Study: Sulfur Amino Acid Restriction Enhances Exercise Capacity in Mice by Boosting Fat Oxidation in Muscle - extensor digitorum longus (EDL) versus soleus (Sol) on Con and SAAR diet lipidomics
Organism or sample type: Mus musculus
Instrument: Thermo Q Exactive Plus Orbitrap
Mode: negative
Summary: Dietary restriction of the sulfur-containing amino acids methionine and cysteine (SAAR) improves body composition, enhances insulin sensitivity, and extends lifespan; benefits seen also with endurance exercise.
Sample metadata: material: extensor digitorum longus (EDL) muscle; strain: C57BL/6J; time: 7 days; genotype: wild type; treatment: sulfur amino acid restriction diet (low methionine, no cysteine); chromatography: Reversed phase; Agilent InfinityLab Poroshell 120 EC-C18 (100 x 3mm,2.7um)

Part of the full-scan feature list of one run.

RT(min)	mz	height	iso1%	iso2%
9.78	634.481	2.2e4	-	-
9.78	391.208	2.0e4	-	-
9.78	241.057	1.9e4	-	-
9.78	579.394	1.9e4	-	-
9.78	237.113	1.4e4	-	-
9.78	235.170	1.4e4	-	-
9.78	245.984	1.3e4	-	-
9.78	208.098	1.2e4	-	-
9.78	200.904	1.2e4	-	-
9.78	481.427	1.2e4	-	-
9.78	648.954	1.1e4	-	-
9.80	309.205	1.1e5	15	-
9.80	737.640	5.2e4	57	-
9.80	351.291	3.9e4	-	-
9.80	740.617	2.9e4	75	-
9.80	203.905	2.0e4	-	-
9.83	464.315	5.2e4	-	-
9.83	333.229	4.2e4	-	-
9.83	327.191	1.8e4	-	-
9.83	253.181	1.2e4	-	-
9.85	843.593	2.2e4	-	-
9.85	904.557	2.0e4	-	-
9.85	302.940	1.7e4	-	-
9.85	297.208	1.3e4	-	-
9.87	313.393	5.6e4	-	-
9.87	857.569	5.1e4	59	-
9.87	299.027	3.7e4	-	-
9.87	584.079	2.8e4	-	-
9.87	287.223	1.9e4	-	-
9.87	275.150	1.8e4	-	-
9.87	421.187	1.4e4	-	-
9.90	398.195	4.7e4	39	-
9.90	387.166	1.5e4	-	-
9.90	281.140	1.4e4	-	-
9.90	471.333	1.4e4	-	-
9.90	355.177	1.3e4	-	-
9.92	597.401	7.3e4	38	-
9.92	383.317	3.3e4	-	-
9.92	362.982	2.9e4	-	-
9.92	357.156	1.7e4	-	-
9.92	343.140	1.6e4	-	-
9.92	613.396	1.5e4	-	-
9.95	297.171	2.0e4	-	-
9.95	646.954	1.9e4	-	-
9.95	237.077	1.6e4	-	-
9.97	251.165	2.4e4	-	-
9.97	403.264	2.4e4	-	-
9.97	499.364	2.3e4	-	-
9.97	455.166	2.2e4	-	-
9.99	840.479	1.1e5	35	65
9.99	945.790	8.3e4	75	-
9.99	807.548	6.9e4	-	-
9.99	815.537	5.2e4	-	-
9.99	992.815	3.3e4	-	-
9.99	854.517	2.7e4	-	-
10.02	740.299	9.3e4	-	-
10.02	743.278	8.8e4	-	-
10.02	769.666	6.5e4	-	-
10.02	716.223	6.4e4	-	-
10.02	755.652	5.6e4	-	-
10.02	415.306	5.0e4	-	-
10.02	485.348	4.4e4	-	-
10.02	855.517	2.6e4	-	-
10.02	704.963	1.9e4	-	-
10.04	981.860	6.3e4	-	-
10.04	845.661	4.3e4	-	-
10.06	788.620	9.2e4	-	-
10.06	817.629	8.9e4	-	-
10.06	991.810	8.2e4	-	-
10.06	979.775	7.7e4	-	-
10.06	305.023	7.4e4	-	-
10.06	802.635	7.3e4	-	-
10.06	783.558	7.1e4	-	-
10.06	477.212	6.6e4	-	-
10.06	791.614	5.3e4	-	-
10.06	814.637	3.0e4	-	-
10.06	879.487	2.9e4	-	-
10.06	800.531	2.2e4	-	-
10.06	397.333	2.0e4	-	-
10.09	734.963	1.0e5	-	-
10.09	795.585	1.0e5	-	-
10.09	955.842	1.0e5	-	-
10.09	827.516	9.9e4	-	-
10.09	823.621	9.5e4	-	-
10.09	821.641	8.4e4	-	-
10.09	325.217	8.3e4	-	-
10.09	993.790	8.1e4	71	-
10.09	829.630	7.7e4	-	-
10.09	832.649	7.4e4	-	-
10.09	469.030	6.6e4	-	-
10.09	794.543	5.8e4	-	-
10.09	797.575	5.6e4	-	-
10.09	845.605	5.5e4	-	-
10.09	248.080	3.0e4	-	-
10.09	795.537	3.0e4	-	-
10.09	474.286	1.9e4	-	-
10.09	405.264	1.6e4	-	-
10.11	787.619	1.1e5	-	-
10.11	793.585	7.2e4	76	-
10.11	664.964	7.0e4	-	-
